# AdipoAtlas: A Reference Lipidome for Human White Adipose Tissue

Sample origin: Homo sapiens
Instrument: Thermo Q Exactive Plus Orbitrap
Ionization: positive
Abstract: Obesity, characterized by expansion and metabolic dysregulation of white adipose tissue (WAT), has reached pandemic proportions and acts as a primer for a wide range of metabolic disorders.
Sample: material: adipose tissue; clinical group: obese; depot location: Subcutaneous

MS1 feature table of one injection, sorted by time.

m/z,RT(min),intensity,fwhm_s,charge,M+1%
764.496,5.76,4.1e5,30,2,47
214.084,5.77,4.6e5,15,-,-
672.453,5.77,3.5e5,6,1,47
224.128,5.79,1.1e6,4,1,15
153.114,5.79,2.3e5,5,-,-
480.309,5.80,1.2e6,8,1,27
486.347,5.80,3.4e5,7,-,-
509.335,5.80,3.3e5,9,1,28
504.308,5.80,2.3e5,10,1,32
765.971,5.80,2.2e5,2,-,-
365.278,5.81,1.4e6,5,1,22
482.324,5.81,1.3e6,9,1,24
763.493,5.81,1.1e6,32,2,87
753.613,5.81,9.6e5,6,1,46
381.252,5.81,4.3e5,5,1,20
777.508,5.81,4.2e5,38,2,85
198.997,5.81,2.0e5,11,-,-
184.145,5.83,5.8e5,159,-,-
215.089,5.83,5.4e5,180,-,-
240.232,5.83,4.4e5,6,-,-
165.076,5.84,2.5e6,5,1,6
158.973,5.84,2.2e6,8,-,-
263.044,5.84,2.1e6,7,1,10
170.129,5.84,5.7e5,175,-,-
214.095,5.84,4.6e5,3,-,-
203.032,5.84,4.1e5,9,-,-
182.103,5.85,1.8e6,7,1,7
262.060,5.85,4.7e5,6,-,-
534.053,5.85,2.7e5,8,-,-
474.291,5.87,8.8e5,29,2,50
785.506,5.87,6.5e5,10,2,79
478.293,5.87,5.7e5,9,1,25
515.341,5.87,2.7e5,17,-,-
161.968,5.87,7.8e5,8,-,-
216.159,5.87,2.8e5,5,-,-
487.390,5.88,2.2e6,5,1,32
533.718,5.88,2.7e5,5,-,-
228.069,5.89,4.0e5,11,-,-
214.084,5.90,4.9e5,7,-,-
176.023,5.91,2.2e6,5,-,-
487.299,5.91,1.1e6,7,2,49
454.293,5.91,6.8e5,7,1,24
529.682,5.91,2.9e5,9,3,93
216.094,5.91,2.7e5,10,-,-
786.509,5.92,3.1e5,11,-,-
214.086,5.93,6.4e5,4,-,-
799.521,5.93,2.3e5,21,2,91
302.196,5.93,4.9e5,4,1,16
496.304,5.94,3.5e5,12,2,57
467.301,5.94,2.0e5,4,2,36
260.167,5.95,2.4e5,5,-,-
218.937,5.97,3.9e5,2,-,-
153.064,5.97,3.7e5,4,-,-
476.769,5.97,3.2e5,3,-,-
240.016,5.97,3.2e5,3,-,-
342.176,5.97,2.3e5,3,-,-
224.038,5.97,2.1e5,4,-,-
198.989,5.98,1.7e6,3,-,-
198.951,5.98,7.4e5,3,-,-
365.277,5.98,7.3e5,3,-,-
209.040,5.98,7.1e5,3,-,-
245.079,5.98,7.0e5,5,-,-
189.073,5.98,5.5e5,5,-,-
174.014,5.98,5.3e5,2,-,-
239.978,5.98,4.9e5,3,-,-
171.099,5.98,4.9e5,4,-,-
304.965,5.98,4.6e5,3,-,-
206.028,5.98,3.9e5,3,-,-
285.949,5.98,3.6e5,3,-,-
338.968,5.98,3.4e5,2,-,-
165.001,5.98,3.4e5,2,-,-
199.949,5.98,3.4e5,3,-,-
200.947,5.98,3.3e5,3,-,-
258.962,5.98,3.0e5,2,-,-
185.959,5.98,2.8e5,3,-,-
457.233,5.98,2.2e5,2,-,-
271.973,5.99,2.0e6,3,-,-
247.004,5.99,1.9e6,3,1,12
282.950,5.99,1.2e6,4,-,-
164.921,5.99,1.2e6,3,-,-
353.976,5.99,9.7e5,3,-,-
550.975,5.99,9.1e5,2,-,-
157.084,5.99,9.0e5,4,-,-
281.952,5.99,8.8e5,3,-,-
367.952,5.99,8.2e5,2,-,-
246.951,5.99,7.8e5,3,-,-
552.960,5.99,6.8e5,2,-,-
363.955,5.99,6.4e5,3,-,-
173.079,5.99,5.3e5,6,-,-
299.183,5.99,4.0e5,4,-,-
338.020,5.99,3.2e5,2,-,-
724.421,5.99,3.2e5,2,-,-
215.126,5.99,3.0e5,3,-,-
410.930,5.99,3.0e5,2,-,-
369.950,5.99,2.9e5,2,-,-
420.971,5.99,2.4e5,2,-,-
287.104,5.99,2.3e5,2,-,-
244.954,6.00,2.5e6,3,-,-
448.978,6.00,1.8e6,4,-,-
366.975,6.00,1.7e6,4,-,-
